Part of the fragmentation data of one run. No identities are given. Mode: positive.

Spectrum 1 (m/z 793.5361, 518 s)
<moz>120.9678 184.0742 185.0796 186.0733 271.1746 339.2844 366.1337 370.7888 379.2829 436.2824 437.1976 437.2467 605.5520 609.6138 652.5253 673.6057 789.6639 790.6135</moz>
<y>18 100 18 11 10 11 10 10 11 11 15 16 21 10 13 12 10 13</y>

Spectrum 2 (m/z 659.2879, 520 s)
<moz>87.0488 94.0673 102.0675 157.9999 264.2701 279.2272 282.2784 302.9839 309.1601 338.0276 369.3553 378.9717 461.2177 471.3520 475.3134 528.2065 657.1628 659.2876</moz>
<y>9 10 10 7 12 7 8 8 9 8 8 9 7 7 9 7 7 100</y>

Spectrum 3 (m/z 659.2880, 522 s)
<moz>80.9503 119.0907 136.0688 172.1089 180.0906 204.0914 225.1070 301.1389 379.2890 393.1962 447.4309 459.3114 500.1501 583.2590 609.5950 614.3551 614.4930 659.2841</moz>
<y>11 9 9 9 12 9 9 8 8 8 8 9 8 16 9 11 9 100</y>

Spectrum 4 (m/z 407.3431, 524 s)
<moz>86.0981 98.9942 104.1119 121.9998 125.0069 142.9855 182.0842 184.0733 185.0728 191.1414 194.1986 239.1518 264.2711 265.2715 265.2952 344.3869 405.2850 407.3406</moz>
<y>10 11 8 10 10 7 14 22 9 7 9 7 16 11 10 7 7 100</y>

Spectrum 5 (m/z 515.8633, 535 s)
<moz>89.0593 93.0825 132.1049 132.9906 143.1421 149.0621 155.1837 165.0961 177.1219 205.1226 257.2430 258.1397 264.9516 281.2467 296.1949 366.2627 462.1434 513.3647</moz>
<y>100 75 59 61 73 57 58 58 66 63 62 65 76 62 61 58 63 62</y>

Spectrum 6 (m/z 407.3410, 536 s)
<moz>125.0239 132.0889 178.1242 184.0722 195.1245 234.0666 250.1824 255.2066 264.2690 265.2688 275.2418 304.2577 336.1362 360.3273 391.1128 405.2947 405.3395 407.3396</moz>
<y>9 8 8 10 8 11 8 8 18 8 8 8 8 10 8 13 10 100</y>

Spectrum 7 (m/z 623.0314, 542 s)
<moz>174.9893 227.9820 264.2717 265.2776 282.2853 289.9474 290.9502 353.2559 355.2763 368.2898 413.9729 455.9821 477.9885 540.0062 558.0127 620.3953 620.5652 623.0250</moz>
<y>32 36 42 49 32 33 36 35 35 32 44 54 65 64 32 36 33 100</y>

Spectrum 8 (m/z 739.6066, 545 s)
<moz>146.9814 164.0130 184.0749 185.0749 264.2690 319.8838 365.3078 381.2990 382.3010 383.3023 556.5032 559.4666 577.5233 599.4988 603.5320 683.4936 684.4991 735.5777</moz>
<y>3 3 16 4 3 2 2 100 37 6 3 3 2 2 3 5 3 3</y>

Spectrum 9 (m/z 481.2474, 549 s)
<moz>144.0832 196.7831 197.9868 210.1504 212.2361 226.2554 235.0480 275.0839 282.3180 283.1737 347.2292 348.1485 364.1926 403.2073 434.3040 465.5216 479.3733 481.2483</moz>
<y>9 9 8 8 8 9 12 17 7 9 9 7 12 10 8 10 9 100</y>

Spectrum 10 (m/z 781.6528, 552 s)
<moz>146.9824 184.0738 381.2992 382.3106 414.3076 421.2941 422.1289 422.2950 423.2999 423.3441 423.4098 424.3465 506.3795 577.5149 599.5000 705.5714 723.4915 724.4934</moz>
<y>18 80 28 6 5 90 6 32 7 100 7 28 6 8 23 6 13 6</y>

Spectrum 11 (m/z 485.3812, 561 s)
<moz>101.0619 144.0477 147.0502 184.0712 230.2541 240.2231 255.2868 283.3148 346.9818 357.1716 357.2881 459.2009 469.3690 482.4258 482.5334 483.2644 483.5373 485.3824</moz>
<y>9 14 12 12 10 12 10 8 8 11 9 12 8 9 10 9 8 100</y>

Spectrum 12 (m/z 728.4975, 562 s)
<moz>117.0915 126.8286 138.1308 157.1035 175.1336 176.1324 184.0745 185.0785 186.1234 215.1478 248.2560 273.1816 279.2172 587.5401 589.5535 603.3999 713.5930 728.5024</moz>
<y>7 3 4 3 4 4 100 11 11 12 3 3 3 4 3 4 3 7</y>

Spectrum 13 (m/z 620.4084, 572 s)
<moz>108.0859 111.1137 117.0947 135.0920 166.0991 167.0920 177.1072 188.1056 210.1189 232.1338 254.1380 264.2673 341.3444 532.3441 539.7631 574.3054 604.6031 620.4099</moz>
<y>26 37 27 29 37 34 46 60 30 39 34 100 26 29 29 34 32 42</y>

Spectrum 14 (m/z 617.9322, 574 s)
<moz>83.0906 87.0450 89.0616 113.1343 166.0888 177.1107 189.1048 209.8336 210.1173 221.1375 335.2043 437.2212 507.2741 570.4076 611.3475 615.3915 615.4464 615.5780</moz>
<y>45 47 42 40 57 100 44 58 40 46 42 44 59 41 44 50 58 92</y>

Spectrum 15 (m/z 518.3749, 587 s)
<moz>89.0595 97.1027 132.1006 169.1281 192.1624 249.0680 250.0748 305.1336 306.1298 348.7722 361.1928 362.1963 417.2552 418.2593 473.3227 474.3166 475.2871 515.3508</moz>
<y>5 6 5 5 6 11 6 21 6 5 100 30 38 13 8 8 6 6</y>

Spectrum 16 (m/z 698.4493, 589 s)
<moz>87.0452 111.1199 138.0557 145.0898 171.1009 200.1219 203.1281 215.1419 229.1406 316.7161 319.2085 337.2706 345.2467 417.2410 643.2230 649.4134 675.9446 698.4462</moz>
<y>100 19 22 19 19 76 46 20 47 22 32 19 24 18 18 18 19 87</y>

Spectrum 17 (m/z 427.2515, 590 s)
<moz>164.9855 166.9827 179.0022 180.0007 180.9818 194.9961 196.9796 197.0108 198.9923 210.9921 211.9928 213.0061 229.0038 247.0633 248.9955 263.0591 279.0925 427.2530</moz>
<y>70 21 100 34 47 69 38 55 34 33 21 24 30 30 22 26 20 39</y>

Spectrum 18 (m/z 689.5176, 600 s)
<moz>133.0900 168.0648 192.0330 216.0645 222.1582 233.1799 252.9007 270.2036 282.2850 310.3145 333.2024 335.2593 495.3780 549.4819 551.5005 578.2543 623.4592 689.5164</moz>
<y>4 4 4 4 4 4 4 4 4 5 4 4 4 4 4 4 4 100</y>

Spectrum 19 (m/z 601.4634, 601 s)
<moz>86.0981 99.0476 161.1410 180.1465 192.0798 200.0229 223.0835 259.1283 263.1594 264.2666 264.2925 308.2867 312.2152 320.0471 394.7229 399.2141 586.5002 601.4645</moz>
<y>5 6 4 5 5 4 4 5 4 6 4 4 5 5 4 4 4 100</y>

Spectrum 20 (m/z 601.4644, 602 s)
<moz>86.0113 109.0655 122.9500 133.0870 148.0567 176.0927 177.1626 245.0559 284.9325 310.1284 382.3257 433.2316 493.2558 506.0345 511.4416 599.3095 599.3746 601.4649</moz>
<y>3 3 3 3 3 4 4 3 3 3 3 3 3 3 3 4 3 100</y>

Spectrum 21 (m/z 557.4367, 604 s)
<moz>85.0296 87.0478 99.0474 123.0888 124.1209 133.0938 143.0684 157.1237 184.0733 282.9627 298.2235 335.9978 437.1874 470.8632 512.0708 538.1054 555.3695 557.4376</moz>
<y>4 5 3 4 5 4 3 3 4 4 5 3 4 3 3 3 5 100</y>

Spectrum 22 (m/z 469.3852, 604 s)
<moz>111.0779 129.0679 143.1088 163.9080 172.1149 173.1192 174.1092 199.2220 204.0856 219.0605 222.1487 226.9983 254.2802 258.2802 286.0373 310.2157 415.2258 469.3850</moz>
<y>7 8 10 8 12 7 6 7 9 6 9 6 12 6 6 7 9 100</y>

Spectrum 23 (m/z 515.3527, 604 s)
<moz>123.1175 151.1101 188.8450 238.1564 257.3004 278.2245 281.8537 326.2282 345.1614 389.2595 401.2176 420.1252 475.2731 492.4435 511.2839 512.3588 513.4103 515.3545</moz>
<y>6 6 6 6 5 5 6 5 6 6 5 6 5 6 5 5 100 21</y>

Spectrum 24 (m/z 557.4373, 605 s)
<moz>89.0592 132.1055 187.9609 191.0805 219.1781 233.1185 241.0054 252.2680 256.2682 271.2722 353.1992 362.3355 387.2181 407.1478 493.8867 506.2350 513.3488 557.4360</moz>
<y>4 3 3 3 3 3 4 4 4 3 3 3 3 3 3 3 4 100</y>

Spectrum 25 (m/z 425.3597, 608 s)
<moz>95.0840 109.1010 154.9984 170.1534 177.1655 198.2224 233.1799 255.0770 265.1431 270.9653 279.8123 295.7543 309.3382 322.8948 324.2142 354.3143 386.3870 425.3589</moz>
<y>14 11 13 15 14 11 11 10 11 11 10 12 10 10 12 10 10 100</y>

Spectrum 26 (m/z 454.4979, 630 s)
<moz>84.0447 173.0594 198.2202 211.1576 226.2524 228.2311 230.2491 240.2752 251.1271 252.2656 254.2894 257.9710 259.2881 286.3213 310.3459 327.2206 436.4925 454.4986</moz>
<y>11 12 16 14 19 12 13 11 13 13 31 11 12 11 12 11 13 100</y>

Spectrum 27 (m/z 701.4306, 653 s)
<moz>105.0715 193.0867 201.2223 203.1273 264.2687 265.2629 265.2921 337.2714 341.2036 407.0568 506.5989 520.5061 613.5521 645.5449 698.4271 698.4648 698.9714 701.4293</moz>
<y>5 4 4 4 8 4 4 4 5 4 4 4 5 4 6 4 6 100</y>

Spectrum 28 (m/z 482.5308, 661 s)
<moz>82.0667 142.1258 174.1506 205.2011 226.2180 226.2508 228.2709 233.2168 254.2856 255.2903 268.2926 282.2798 300.7119 311.2961 384.3469 462.4231 480.5479 482.5264</moz>
<y>11 26 14 10 28 12 13 11 31 17 11 10 12 18 13 15 52 100</y>

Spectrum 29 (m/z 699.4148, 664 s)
<moz>115.1115 137.1237 140.9016 177.1154 229.1484 242.8459 264.2665 271.1194 446.3134 605.5237 613.3361 616.5895 629.4799 632.5146 674.0455 695.6368 696.9603 699.4101</moz>
<y>5 6 5 6 5 6 10 5 5 6 6 5 6 10 6 6 5 100</y>

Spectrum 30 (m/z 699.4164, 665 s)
<moz>97.0442 101.0980 129.0594 176.0669 203.1334 215.1677 232.1373 265.2731 304.9702 339.2895 368.3404 391.3228 589.3548 676.4843 679.4293 683.6068 697.4893 699.4147</moz>
<y>4 4 4 5 5 5 5 5 4 4 4 4 4 5 5 5 4 100</y>

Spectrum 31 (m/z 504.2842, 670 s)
<moz>119.0907 133.9623 185.9935 240.2695 266.8517 268.2974 268.8557 301.0078 309.0656 318.8428 322.3629 427.4180 459.5413 488.5308 501.3434 502.3055 502.5043 504.2853</moz>
<y>26 24 21 34 23 40 22 25 27 22 22 23 30 28 30 32 38 100</y>

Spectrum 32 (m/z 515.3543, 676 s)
<moz>85.0281 87.0471 221.1080 242.8462 265.2602 334.1907 347.3377 387.2870 397.3562 418.9827 426.7944 428.3605 444.3422 453.7736 455.3035 469.3523 511.5468 515.3537</moz>
<y>13 17 9 9 11 10 10 10 14 12 10 10 9 14 9 9 10 100</y>

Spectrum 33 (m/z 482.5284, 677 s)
<moz>90.9814 142.9714 187.9943 226.2509 254.2867 255.3154 256.2660 257.2566 258.1884 258.3002 266.2482 293.7274 300.2911 355.4268 459.9424 465.5226 480.5512 482.5287</moz>
<y>18 14 13 15 24 15 12 11 17 15 18 13 13 11 13 14 79 100</y>

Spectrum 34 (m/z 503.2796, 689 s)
<moz>107.0730 109.1045 203.1743 232.9752 267.1197 268.3003 307.3016 353.2281 381.2986 415.2162 437.1942 440.5089 441.3020 457.2813 458.2738 459.0190 500.5196 503.2777</moz>
<y>10 13 10 9 8 10 9 8 9 8 11 12 12 43 14 9 14 100</y>

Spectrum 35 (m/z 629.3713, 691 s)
<moz>98.0628 112.0880 151.1493 175.1349 206.8950 233.9147 243.8500 298.2821 313.2060 313.2729 317.2059 321.1500 355.0812 374.2415 476.2923 583.5568 585.5032 629.3680</moz>
<y>16 11 11 14 14 11 14 13 14 11 12 12 12 10 15 11 15 100</y>

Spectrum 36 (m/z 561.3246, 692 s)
<moz>91.0589 107.0902 156.9519 183.0769 184.8942 228.2280 252.2669 262.2535 264.2686 265.2717 282.2774 310.3420 335.2115 385.2776 558.4886 559.3788 559.5189 561.3252</moz>
<y>11 8 10 8 8 8 30 26 100 32 17 8 10 8 10 29 57 25</y>

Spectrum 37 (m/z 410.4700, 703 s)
<moz>117.9587 142.0693 176.0689 178.9876 181.0813 206.0755 242.2857 265.1039 268.1094 289.2707 382.7183 390.4019 408.2722 408.3301 408.4329 410.4683</moz>
<y>11 8 13 8 8 8 9 5 9 9 5 5 9 24 7 100</y>

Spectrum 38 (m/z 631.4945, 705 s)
<moz>109.0574 153.1294 245.2243 261.0676 378.9947 418.2480 419.2487 474.3136 475.3223 476.3143 530.3767 531.3776 585.5378 586.4423 586.5242 587.4468 629.5939 631.4896</moz>
<y>11 9 9 19 9 22 17 100 28 14 81 34 9 19 10 38 14 31</y>

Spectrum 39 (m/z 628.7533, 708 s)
<moz>87.0449 157.1313 177.0859 215.1390 233.1766 241.0490 255.1559 301.3075 313.2806 369.8859 438.2858 530.3783 531.3775 557.5672 586.4379 587.4412 587.5013 602.9814</moz>
<y>13 15 13 15 14 15 13 16 13 18 13 40 28 14 100 17 14 13</y>

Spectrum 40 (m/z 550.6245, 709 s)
<moz>135.1146 176.0685 203.1237 252.2795 256.2620 264.2705 270.2397 272.2386 274.8919 282.2738 296.3277 315.3020 320.9855 355.2940 494.5642 502.5692 548.2736 550.6222</moz>
<y>11 13 11 17 15 44 13 13 11 12 11 11 14 12 21 11 12 100</y>

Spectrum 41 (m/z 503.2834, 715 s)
<moz>95.0861 151.0959 175.0211 200.0652 236.2315 249.1593 316.1936 367.1964 382.8282 399.2337 437.2262 457.2774 459.4097 463.3935 500.3371 500.5092 501.3825 503.2801</moz>
<y>13 11 15 11 15 13 12 15 13 18 12 17 11 11 11 20 12 100</y>

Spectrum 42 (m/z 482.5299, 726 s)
<moz>57.9358 85.1031 104.8963 169.0479 179.0995 198.2248 210.0440 240.2659 254.2830 256.2911 270.3275 282.3190 284.2990 352.3600 464.5090 480.5053 480.5477 482.5303</moz>
<y>14 19 11 13 11 13 11 12 23 13 13 21 11 13 35 16 40 100</y>

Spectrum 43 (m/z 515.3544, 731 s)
<moz>135.0042 158.9657 177.0835 199.9835 251.2342 255.2294 256.3102 264.1988 283.2661 284.2655 454.7768 474.2779 474.9578 511.4154 512.5488 513.3322 513.5069 515.3544</moz>
<y>14 16 18 16 16 17 21 14 23 16 16 14 14 14 19 20 31 100</y>

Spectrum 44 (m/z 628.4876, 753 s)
<moz>82.9476 103.0800 153.1305 208.8989 213.1320 246.1746 265.1948 282.3082 326.2431 457.1281 459.0299 485.3066 560.5015 560.5645 561.5040 561.7671 563.5034 624.6804</moz>
<y>14 12 12 13 15 18 15 13 12 13 13 12 100 18 65 14 12 14</y>

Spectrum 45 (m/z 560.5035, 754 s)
<moz>256.0124 264.0999 264.2685 264.3099 282.2861 341.1977 359.2835 423.9872 457.2920 515.3134 515.3768 516.3214 537.7678 554.1586 554.5985 554.6781 557.5751 560.5074</moz>
<y>4 4 10 3 3 5 5 3 4 7 5 5 4 4 3 4 4 100</y>

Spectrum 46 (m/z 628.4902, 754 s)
<moz>95.0709 233.0838 284.2970 312.2975 313.2755 320.6855 339.2105 354.7277 468.3593 493.2632 520.5750 560.5049 561.2800 561.5106 572.5967 575.5020 586.4307 625.3275</moz>
<y>9 11 10 8 8 10 7 7 8 8 9 100 10 79 8 7 8 8</y>

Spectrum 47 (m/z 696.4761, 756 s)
<moz>80.9502 86.1077 88.0515 160.0385 257.1555 261.1812 345.1823 432.9985 504.9605 560.5048 561.5078 562.5118 639.4971 640.4878 640.5356 672.0471 693.4829 694.6268</moz>
<y>13 9 13 10 11 10 9 9 8 100 43 19 26 11 15 10 9 10</y>

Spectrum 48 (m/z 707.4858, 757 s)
<moz>98.0945 264.2669 334.2993 337.2399 495.2501 518.5296 539.6621 551.3245 587.4562 588.5920 591.4891 639.4912 639.5816 640.5026 641.5073 641.6120 691.5863 704.1155</moz>
<y>13 13 14 14 12 14 12 13 14 13 14 100 15 17 19 12 12 12</y>

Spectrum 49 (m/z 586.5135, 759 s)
<moz>115.0830 115.9804 159.1454 166.0931 255.2883 264.2717 268.9878 299.3152 301.2165 311.3115 319.0469 383.2769 397.1731 480.1375 548.3983 565.8870 582.5466 586.5135</moz>
<y>7 8 8 7 7 8 6 6 6 8 8 7 6 7 6 6 6 100</y>

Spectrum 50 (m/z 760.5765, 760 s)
<moz>111.1132 123.1524 181.0806 184.0722 195.1239 206.1403 218.9188 258.1580 275.1783 433.3250 497.3370 505.3396 551.5029 560.5024 689.4943 757.0359 758.5424 760.5762</moz>
<y>8 9 9 100 9 12 9 10 9 8 9 9 8 13 12 10 9 10</y>

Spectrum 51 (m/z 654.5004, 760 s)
<moz>87.0446 193.1933 211.1969 216.9320 253.2724 264.2668 265.2757 279.2856 283.2816 311.3045 352.2574 365.2007 374.3131 493.5717 586.5098 587.5273 588.5269 652.6415</moz>
<y>14 15 17 14 15 82 24 13 26 17 13 15 14 14 100 35 18 14</y>

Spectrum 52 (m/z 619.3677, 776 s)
<moz>232.1645 262.2578 264.2688 326.2474 329.9416 422.3993 455.9823 536.9875 560.5168 561.5020 561.5657 573.3575 574.5755 588.8915 616.5651 616.5804 617.3989 619.3669</moz>
<y>10 12 16 12 11 12 10 12 26 10 12 20 16 13 11 11 13 100</y>

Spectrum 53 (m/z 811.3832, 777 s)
<moz>71.9648 81.0309 88.0495 124.0882 147.0516 150.1324 151.1229 153.0989 184.0769 185.0786 203.1305 317.1985 666.3245 674.6016 675.6003 685.4352 686.4387 752.5522</moz>
<y>12 11 14 14 13 14 12 11 17 15 12 11 12 12 14 100 60 12</y>

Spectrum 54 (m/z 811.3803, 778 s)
<moz>124.0922 144.1109 148.0876 150.1270 151.0979 184.0747 209.0050 487.1952 495.2664 574.7451 685.3308 685.4365 686.4335 687.3670 687.4408 741.7045 807.8481 809.5932</moz>
<y>16 19 15 20 23 34 14 15 13 14 14 100 54 18 17 16 14 15</y>

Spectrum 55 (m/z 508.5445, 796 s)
<moz>144.0975 147.0065 155.1022 157.0616 205.8531 256.2647 257.2625 259.8931 271.3126 284.3142 299.1583 426.6987 429.1783 445.9850 502.3348 506.2494 506.3489 508.5416</moz>
<y>13 11 13 13 10 12 10 9 13 13 10 12 9 10 10 9 12 100</y>

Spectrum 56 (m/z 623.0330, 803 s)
<moz>184.9673 186.9841 270.0040 271.9313 394.9847 408.9556 415.9752 425.8739 455.9980 459.4600 475.9978 477.9871 509.3313 534.8923 540.0086 541.0071 558.0179 623.0312</moz>
<y>20 22 24 20 21 23 47 19 21 22 41 27 19 19 76 30 26 100</y>

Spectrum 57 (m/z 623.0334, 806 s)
<moz>168.0027 233.8174 247.9584 262.8947 394.9700 413.9761 415.9677 425.3405 472.2016 475.6723 475.9892 477.9897 497.6672 522.0242 530.7441 540.0067 558.0081 623.0302</moz>
<y>22 19 20 19 20 28 20 22 19 25 22 62 25 21 20 89 59 100</y>

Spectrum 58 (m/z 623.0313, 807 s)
<moz>89.0612 105.9984 287.0706 288.9327 322.1697 361.8443 393.9735 411.9718 413.9872 415.9818 455.9878 475.9987 477.9883 540.0078 540.0839 541.0135 558.0164 623.0335</moz>
<y>21 29 19 25 24 27 19 21 20 35 22 24 40 100 40 39 70 54</y>

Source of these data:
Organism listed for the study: Homo sapiens
Mass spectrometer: maXis
Preparation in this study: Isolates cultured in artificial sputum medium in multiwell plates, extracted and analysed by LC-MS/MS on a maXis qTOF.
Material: culture
Medium: artificial sputum medium
Project: CF Strains ASM Media
Tags: Cystic Fibrosis, isolates, pathogen
